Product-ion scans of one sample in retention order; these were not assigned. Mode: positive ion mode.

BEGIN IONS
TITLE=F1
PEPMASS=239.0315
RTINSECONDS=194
239.0313 100
133.0868 10
221.1197 10
194.0656 7
193.1244 5
116.1457 3
137.1064 3
98.9241 3
112.8431 3
END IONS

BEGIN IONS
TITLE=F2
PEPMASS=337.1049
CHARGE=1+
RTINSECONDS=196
320.0063 100
238.0748 94
319.0915 92
267.1969 31
212.1057 30
273.1535 22
318.1219 15
291.2599 13
301.2189 12
167.9367 12
279.0111 7
275.0329 6
185.0676 5
169.9738 5
100.1134 5
275.9934 4
152.0605 4
231.1689 4
224.1282 4
107.0219 4
203.0407 4
309.1925 3
171.0054 3
300.3734 3
212.9994 3
230.0894 2
294.2428 2
245.1772 2
END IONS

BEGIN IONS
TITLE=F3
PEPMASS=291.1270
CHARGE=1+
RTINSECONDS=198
217.0172 100
235.0351 68
259.0763 38
273.0548 24
184.9956 18
245.1522 3
END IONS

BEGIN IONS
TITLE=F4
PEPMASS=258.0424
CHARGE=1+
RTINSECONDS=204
196.0056 100
258.0424 41
195.0134 12
194.0101 7
169.9899 2
END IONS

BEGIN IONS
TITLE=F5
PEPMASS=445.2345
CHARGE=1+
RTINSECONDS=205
427.3518 100
436.9139 80
387.3558 55
428.2729 42
339.2047 37
409.1517 35
333.2999 32
381.2131 24
207.0905 23
399.2536 20
360.2118 20
369.2966 20
309.2177 19
295.3152 19
313.2346 18
315.0266 18
156.9198 17
324.9186 17
417.3817 15
317.1625 14
383.2527 14
410.0586 13
219.1105 13
386.4169 12
263.2231 12
413.2296 12
345.2896 11
382.2720 11
END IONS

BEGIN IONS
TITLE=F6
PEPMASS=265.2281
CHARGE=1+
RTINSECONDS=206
192.1109 100
176.0967 56
220.1457 38
177.1126 20
183.1137 9
206.1124 3
247.1668 2
END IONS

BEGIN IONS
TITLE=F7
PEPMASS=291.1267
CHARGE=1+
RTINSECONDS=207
259.0869 100
216.9978 86
185.0069 27
273.0851 25
234.9943 14
END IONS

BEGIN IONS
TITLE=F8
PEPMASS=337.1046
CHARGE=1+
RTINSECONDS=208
319.2079 100
320.0642 47
301.2189 31
238.2228 20
291.2867 18
273.2557 15
231.0415 12
279.2278 11
318.2590 10
292.1359 9
321.1228 5
263.2535 5
168.0109 5
135.1054 4
255.1110 4
295.2683 4
193.0879 4
212.1047 4
191.1969 4
305.1650 3
302.2021 3
275.1609 3
309.2449 3
277.2139 3
247.2363 3
235.2014 3
223.1219 2
294.1048 2
END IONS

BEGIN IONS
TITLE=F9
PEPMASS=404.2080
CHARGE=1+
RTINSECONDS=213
387.1716 100
355.1080 15
386.3423 13
298.2419 5
369.3381 4
345.1703 3
395.7312 3
END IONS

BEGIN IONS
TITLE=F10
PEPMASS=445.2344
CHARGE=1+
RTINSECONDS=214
360.1379 100
427.2994 86
385.3646 70
333.2010 53
436.7393 51
409.2844 45
345.2396 45
408.5006 44
309.1808 40
357.0655 33
400.3694 31
334.0211 29
296.1450 29
217.0710 26
401.2635 25
237.1105 24
386.1638 23
416.3595 19
107.9622 19
315.2994 17
334.8049 14
339.0862 14
383.1818 13
213.1951 9
251.0869 8
428.3598 6
202.8619 6
374.2596 4
END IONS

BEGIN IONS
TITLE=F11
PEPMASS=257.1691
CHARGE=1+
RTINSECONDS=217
230.0053 100
195.0197 93
239.1426 69
175.1320 61
135.0272 37
88.1087 35
229.1511 34
197.1821 25
207.1692 24
179.1551 21
129.0646 20
215.0625 19
211.2137 19
158.0812 17
173.1754 17
153.0270 11
90.0518 11
182.0645 11
137.1326 10
198.2433 10
185.2108 9
228.1033 9
92.9386 8
189.2122 8
225.0729 8
140.0906 7
193.9806 6
214.1055 6
END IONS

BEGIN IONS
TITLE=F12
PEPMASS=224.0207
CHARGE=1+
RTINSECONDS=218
178.0611 100
177.1687 57
206.1060 49
145.0756 23
105.1386 20
182.1676 14
116.0745 12
180.2033 9
168.0679 8
162.0571 8
136.0022 7
141.0711 6
190.0365 5
142.0450 5
192.1841 4
153.1544 4
146.1063 4
85.0755 4
188.1424 3
207.0562 3
123.1007 3
135.0961 3
161.1101 3
113.9600 3
57.9337 3
133.1167 3
109.0925 2
179.1710 2
END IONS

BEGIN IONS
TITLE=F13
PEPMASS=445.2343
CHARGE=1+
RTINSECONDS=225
427.2522 100
387.2515 99
360.1362 53
428.2031 52
351.1965 46
339.1705 44
382.2289 43
385.1707 20
413.3542 19
363.2148 18
325.2896 17
386.3738 17
281.1223 15
309.3035 14
401.0511 13
407.2125 13
409.1593 13
400.2129 13
313.1100 12
410.4072 11
377.3000 11
333.1887 10
426.3459 10
384.2336 10
344.3644 9
321.2358 9
382.9106 9
291.1670 8
END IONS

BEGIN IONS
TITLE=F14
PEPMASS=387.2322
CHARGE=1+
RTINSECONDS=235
281.1834 100
369.1106 57
105.0414 38
351.3446 17
369.8795 15
327.1390 14
305.2217 9
343.1282 8
221.1387 8
331.1476 8
342.1761 7
329.2706 6
228.0097 6
260.0727 6
288.3050 5
285.2399 5
303.9871 5
289.3177 5
231.0935 5
219.0156 5
265.0010 5
326.1953 5
299.2002 5
355.1934 5
173.0055 4
220.2599 4
309.0664 4
117.0940 4
END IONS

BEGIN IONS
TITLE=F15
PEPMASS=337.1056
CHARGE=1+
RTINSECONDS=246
319.1403 100
238.1886 31
318.2285 29
301.2207 27
291.2078 23
276.2497 22
230.1865 20
279.2044 16
253.1445 16
320.1828 15
237.1057 14
275.1193 14
273.1674 12
234.8622 12
277.1196 11
204.2478 10
179.0381 9
212.1609 9
266.9937 8
239.2103 8
283.2139 8
151.1661 7
298.9365 7
309.2781 7
241.1066 7
149.1375 7
293.2373 7
197.1536 7
END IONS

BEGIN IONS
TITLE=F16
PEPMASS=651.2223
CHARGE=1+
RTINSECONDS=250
592.9107 100
337.1340 45
599.8445 34
634.3332 32
633.2793 32
533.3121 28
616.0187 24
571.0088 20
227.0861 19
529.3032 18
589.3444 17
419.2415 16
451.6936 15
484.3695 15
567.3518 15
632.3036 14
619.2098 13
295.7467 13
607.9588 13
424.9898 11
427.2006 10
636.2008 10
611.0988 10
366.9838 10
615.3657 9
489.9765 9
512.8433 9
535.3823 8
END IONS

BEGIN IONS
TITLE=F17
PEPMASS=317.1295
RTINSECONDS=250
271.1621 100
299.2381 41
253.2131 22
239.0592 12
149.0761 10
243.2115 8
151.0301 8
300.2370 6
289.2403 6
275.2504 6
261.1607 5
257.1427 5
150.0795 5
255.2581 4
213.1766 4
218.0624 4
187.0624 4
256.2111 3
229.1933 3
259.0102 3
215.0280 3
281.2589 3
145.1704 2
189.1089 2
104.9293 2
300.8533 2
260.2781 2
173.1260 2
END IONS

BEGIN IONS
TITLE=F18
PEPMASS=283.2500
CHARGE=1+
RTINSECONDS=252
116.0709 100
194.0101 25
248.2469 4
266.2566 4
END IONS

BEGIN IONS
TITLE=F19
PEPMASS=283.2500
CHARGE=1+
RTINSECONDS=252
116.0576 100
265.2064 26
194.0197 11
251.1715 10
241.1656 4
163.1466 3
255.2894 3
223.2388 2
END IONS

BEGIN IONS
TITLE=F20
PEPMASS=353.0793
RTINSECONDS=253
335.1178 100
279.2791 26
309.1621 20
336.3055 17
293.2320 16
271.0063 15
294.1974 13
317.3364 12
305.3801 12
307.3655 12
295.0756 10
144.1177 10
321.2359 10
289.2261 9
325.2830 9
248.1591 9
310.3313 8
281.2868 7
165.0849 7
253.1620 6
249.0405 6
318.0582 6
213.2467 5
151.1483 5
171.0010 5
315.1690 4
149.1154 4
199.1470 4
END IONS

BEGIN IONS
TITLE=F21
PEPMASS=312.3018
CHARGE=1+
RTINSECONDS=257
294.1861 100
268.1845 90
312.3012 86
232.9327 64
293.0942 61
111.9137 58
93.9234 56
END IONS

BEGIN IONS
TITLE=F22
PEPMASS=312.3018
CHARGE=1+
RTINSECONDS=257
294.1450 100
88.1025 77
295.2036 41
252.2339 17
254.2662 15
280.2660 13
284.2951 12
170.0834 7
180.1357 7
269.1083 6
277.1512 6
208.1507 5
230.1789 5
122.9720 4
209.1824 4
271.0145 4
267.0569 4
214.2383 4
274.1653 3
278.2662 3
150.9196 3
152.1154 3
105.0682 3
224.0848 3
256.1960 3
238.0949 3
181.0589 2
212.1322 2
END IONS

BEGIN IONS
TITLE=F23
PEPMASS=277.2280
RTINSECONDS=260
166.0808 100
259.1682 44
235.1682 37
164.1457 33
149.1891 10
241.2695 10
231.1417 9
234.2301 8
221.1703 8
203.1935 7
171.1955 7
135.1137 6
163.1075 6
121.1249 5
179.1820 5
161.1346 5
207.1920 4
177.1732 4
260.1213 4
219.1640 4
217.1968 4
175.0921 4
165.1319 3
159.1198 3
109.0940 3
112.1284 3
195.1361 3
218.1162 2
END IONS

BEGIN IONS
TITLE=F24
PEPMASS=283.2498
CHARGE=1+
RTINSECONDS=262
266.1896 100
267.2100 70
224.2595 21
117.0601 15
207.2293 11
252.2141 11
228.1498 9
242.2838 9
116.1260 9
210.1585 7
231.2706 6
138.0991 5
186.1399 5
227.2031 5
168.0555 4
211.1339 4
144.1310 4
150.0099 4
256.3100 3
199.2338 3
226.1752 3
195.1357 3
223.0955 3
200.1595 3
178.1246 3
166.1806 3
59.0587 3
247.2733 3
END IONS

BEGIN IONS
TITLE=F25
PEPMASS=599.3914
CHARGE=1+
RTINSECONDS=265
298.1504 100
467.3262 95
385.2401 94
216.0408 73
416.1801 72
302.1330 35
184.1404 15
538.3311 11
311.0773 9
159.1257 7
499.2478 7
581.2834 7
424.2600 6
582.1443 6
166.1536 6
459.3336 5
242.1757 4
411.3585 4
202.1787 3
345.1777 3
541.2570 3
371.0522 2
123.1479 2
543.3328 2
414.2739 2
END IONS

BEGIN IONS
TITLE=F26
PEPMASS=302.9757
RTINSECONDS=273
302.9759 100
166.9864 19
257.2278 3
197.9516 2
198.9588 2
284.2948 1
156.8302 1
119.0485 1
261.2811 1
280.7582 1
133.0860 1
189.0838 1
142.0178 1
125.8786 1
98.1276 1
119.9039 1
END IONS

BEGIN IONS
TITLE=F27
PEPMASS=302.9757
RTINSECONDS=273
257.2040 100
285.2862 89
284.2361 83
267.2144 28
199.1520 19
205.0462 17
249.1879 15
201.1729 15
193.1370 14
123.0974 13
243.2258 12
231.2522 12
286.2172 11
160.0110 10
215.1791 9
265.2733 8
261.1841 8
258.1115 8
219.1638 8
229.2890 8
247.1832 7
233.1581 6
149.1502 6
198.1932 6
175.1820 5
224.2218 5
187.1417 5
178.1446 5
END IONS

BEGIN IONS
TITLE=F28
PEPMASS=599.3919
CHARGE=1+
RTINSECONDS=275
298.1415 100
184.1177 54
499.2639 32
385.2250 27
216.0351 19
467.3015 13
302.1492 11
582.1812 7
581.2368 4
166.1316 4
227.1867 3
416.2592 3
459.2754 3
202.1256 2
564.3752 2
END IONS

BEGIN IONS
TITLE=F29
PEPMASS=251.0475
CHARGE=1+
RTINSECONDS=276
233.1881 100
215.2512 33
137.1022 21
205.1768 20
175.1780 17
133.1339 15
138.1477 10
209.2231 10
193.1997 10
159.0741 10
179.2272 10
117.1524 9
191.1311 9
125.0938 8
177.1147 7
195.1306 6
157.0799 5
167.1467 5
141.1094 4
168.1449 4
103.0588 4
210.1567 3
151.1099 3
149.1689 2
END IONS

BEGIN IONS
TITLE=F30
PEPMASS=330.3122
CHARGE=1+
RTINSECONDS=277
272.2570 100
199.9667 57
175.0172 57
172.8283 23
268.7709 23
178.8164 22
147.8625 21
231.8452 20
277.3151 20
140.8362 20
268.7263 19
297.8082 19
END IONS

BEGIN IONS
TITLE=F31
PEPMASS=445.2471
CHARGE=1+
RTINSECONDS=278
427.1986 100
333.1807 43
346.2483 34
428.3844 32
385.1601 22
387.2542 19
409.1947 17
206.0289 15
327.0899 15
315.1000 14
295.2656 14
357.1688 12
383.2429 12
227.1228 12
417.3326 12
220.9218 11
339.1603 11
386.2591 11
351.1833 11
423.3659 10
248.2791 10
340.2473 9
429.2124 9
299.8219 8
293.3363 8
414.3470 7
396.3579 7
381.4195 7
END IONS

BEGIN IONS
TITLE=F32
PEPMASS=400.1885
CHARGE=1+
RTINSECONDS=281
291.0789 100
300.1904 64
364.2732 49
299.1381 48
382.3200 43
383.2577 31
301.0992 24
199.0652 17
311.1886 17
359.2459 17
341.2229 16
294.2695 15
254.1688 14
318.3344 13
181.9825 12
295.2062 12
209.2660 12
215.0814 12
165.9949 11
292.2091 11
248.1750 11
323.1859 10
274.3069 10
336.2553 10
277.3222 10
355.1357 9
365.2635 8
333.1522 8
END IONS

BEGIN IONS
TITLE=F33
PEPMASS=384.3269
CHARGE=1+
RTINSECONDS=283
334.9897 100
367.1979 66
322.2457 52
366.2379 47
314.3222 47
257.2549 33
247.2457 31
105.0843 27
325.1783 20
348.1925 17
163.1754 16
253.1665 15
241.1788 14
324.0022 14
157.0536 14
349.1853 12
128.9586 12
199.1389 11
183.1445 11
239.2651 10
143.0641 10
248.2988 9
131.0319 9
315.2793 8
161.1378 7
278.1115 7
226.0868 7
135.1807 7
END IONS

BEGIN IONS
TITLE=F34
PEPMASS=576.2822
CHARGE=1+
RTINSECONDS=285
559.1269 100
379.1698 84
163.0118 60
393.1743 13
148.9950 12
557.2510 5
END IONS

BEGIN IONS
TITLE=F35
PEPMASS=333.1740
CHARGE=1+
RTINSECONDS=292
259.0486 100
277.0682 32
184.9885 30
315.1317 29
202.9755 4
241.0302 2
END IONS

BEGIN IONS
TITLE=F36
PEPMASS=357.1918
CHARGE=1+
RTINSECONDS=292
129.0544 100
329.3777 75
119.8811 67
311.9787 60
128.0372 58
179.9767 57
104.1433 56
END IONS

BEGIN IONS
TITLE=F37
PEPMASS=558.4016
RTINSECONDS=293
541.2362 100
539.9021 18
547.5687 16
429.2995 14
245.2714 12
235.0924 11
201.1282 7
459.2154 7
366.9568 6
437.3591 6
549.5286 5
227.1188 5
289.3298 4
457.3786 4
221.1605 4
435.3429 4
279.1149 3
191.2319 3
285.1901 3
257.2730 3
495.3697 3
452.3094 3
483.5403 3
328.2196 3
219.0977 3
199.1251 2
496.2070 2
215.0724 2
END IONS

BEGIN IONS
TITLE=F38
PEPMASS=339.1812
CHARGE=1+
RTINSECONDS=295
211.0554 100
229.0764 92
321.1497 65
295.1199 40
110.9980 30
129.0322 29
221.0374 17
146.9694 11
239.0477 10
195.0548 9
311.1790 8
193.1705 8
293.1904 6
279.1305 5
257.1511 4
322.1518 4
303.2081 4
177.0141 3
307.1517 3
141.0656 3
265.2943 2
END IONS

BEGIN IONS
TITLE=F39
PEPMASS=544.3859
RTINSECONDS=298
533.0439 100
227.2147 22
527.4044 11
535.1682 8
526.6502 7
483.8704 6
535.9157 3
457.2344 3
509.3223 3
533.9958 3
422.3175 2
END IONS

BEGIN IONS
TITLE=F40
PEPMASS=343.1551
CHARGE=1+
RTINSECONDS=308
261.0162 100
315.1001 50
201.1607 21
199.1450 9
222.9461 8
208.8063 7
341.0000 7
150.1500 7
104.9983 7
91.9841 6
END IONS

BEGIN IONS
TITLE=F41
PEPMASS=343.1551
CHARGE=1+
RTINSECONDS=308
325.2359 100
163.1262 62
261.1479 55
315.2418 25
326.2700 22
269.2977 18
307.2830 15
283.1330 15
297.1900 14
284.9636 13
309.3561 13
244.1802 12
287.3591 12
185.2149 11
299.3175 10
311.0715 10
199.0433 8
231.2605 8
257.2455 7
298.2723 7
243.1255 7
277.3008 6
229.1725 6
211.2263 5
215.1749 5
266.2375 4
195.1048 4
131.0474 4
END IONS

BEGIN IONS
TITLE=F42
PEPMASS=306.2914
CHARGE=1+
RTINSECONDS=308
250.0928 100
207.1058 62
288.2453 61
125.1495 58
260.2346 49
289.1419 38
270.3226 30
275.1013 30
274.1132 28
278.2808 25
224.1365 24
246.1009 22
287.2065 18
207.9518 16
261.2242 16
263.9385 15
203.0274 15
180.0618 13
177.1356 11
221.1929 11
164.9823 11
256.0836 11
179.0131 10
245.0743 9
273.2767 9
149.1239 8
189.1888 8
197.0553 8
END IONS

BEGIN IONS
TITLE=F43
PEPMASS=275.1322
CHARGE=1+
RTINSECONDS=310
173.0429 100
215.0785 63
242.9962 36
200.9001 27
257.1828 2
END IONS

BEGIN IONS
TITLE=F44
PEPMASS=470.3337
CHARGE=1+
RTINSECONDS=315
453.2356 100
341.1634 37
201.1453 15
235.0898 10
245.1634 10
102.9928 9
279.0843 4
265.2094 2
177.1086 2
END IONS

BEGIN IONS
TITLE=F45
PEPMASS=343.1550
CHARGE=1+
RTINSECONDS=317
297.1275 100
325.1623 79
238.1450 75
136.1370 73
126.0302 71
264.0033 66
230.2079 64
END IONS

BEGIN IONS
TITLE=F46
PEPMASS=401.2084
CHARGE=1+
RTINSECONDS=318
383.3561 100
341.1338 22
365.3108 20
311.2162 15
202.1855 12
253.2136 12
301.0635 11
313.2516 11
309.2995 11
271.3326 10
342.9692 10
232.0833 10
257.1740 10
357.2825 9
243.2383 8
384.2450 8
382.7407 8
295.1522 7
355.3698 7
163.0821 7
201.0403 6
323.2031 6
327.1671 6
175.1301 6
185.1338 6
299.2160 6
330.1651 6
284.0200 6
END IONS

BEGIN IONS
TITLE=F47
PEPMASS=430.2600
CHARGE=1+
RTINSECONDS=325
421.1959 100
412.2266 28
413.2557 17
421.8097 16
324.2756 12
372.2652 10
330.2953 9
371.0671 9
183.0695 7
370.0348 6
312.3487 6
385.8815 6
216.1209 5
345.2000 5
347.1548 5
279.2789 5
295.7108 4
261.0024 4
358.2855 4
285.2444 4
262.1990 3
184.1686 3
389.1073 3
398.1771 3
329.2537 3
374.2277 3
275.1671 3
100.0824 3
END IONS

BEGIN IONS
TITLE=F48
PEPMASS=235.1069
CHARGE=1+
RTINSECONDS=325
235.1058 100
153.0286 10
152.0366 5
151.0328 4
END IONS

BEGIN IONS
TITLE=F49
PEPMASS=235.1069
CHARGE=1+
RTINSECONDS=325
193.9276 100
118.1039 43
151.9738 26
217.1817 19
152.9520 16
151.0461 12
177.0870 11
179.1972 8
137.1608 7
165.0717 5
END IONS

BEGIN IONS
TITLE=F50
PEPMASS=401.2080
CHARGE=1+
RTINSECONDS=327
383.4088 100
365.4187 34
341.0678 23
295.2700 21
343.2442 17
359.3324 14
287.2148 11
357.2087 11
301.2391 10
129.0194 9
313.2398 8
299.1758 8
303.1667 8
327.2278 7
275.2798 6
268.0738 6
219.1243 6
339.2880 6
329.3005 5
363.1287 5
384.3277 5
199.1926 5
325.2592 5
227.1323 5
300.3014 5
277.1425 4
140.1286 4
147.1529 4
END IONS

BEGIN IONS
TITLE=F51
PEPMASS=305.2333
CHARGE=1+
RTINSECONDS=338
223.0544 100
199.1703 38
216.1401 24
163.0340 18
150.0437 13
135.8474 12
227.1832 12
171.8346 12
292.7606 12
217.0118 11
134.0533 11
END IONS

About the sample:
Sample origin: Homo sapiens
Instrument: LTQ Orbitrap Velos
Study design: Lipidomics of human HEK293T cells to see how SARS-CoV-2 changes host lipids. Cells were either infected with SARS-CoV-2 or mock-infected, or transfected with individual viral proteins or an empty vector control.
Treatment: mock infection
Material: cells
Strain: HEK293T-ACE2
Title: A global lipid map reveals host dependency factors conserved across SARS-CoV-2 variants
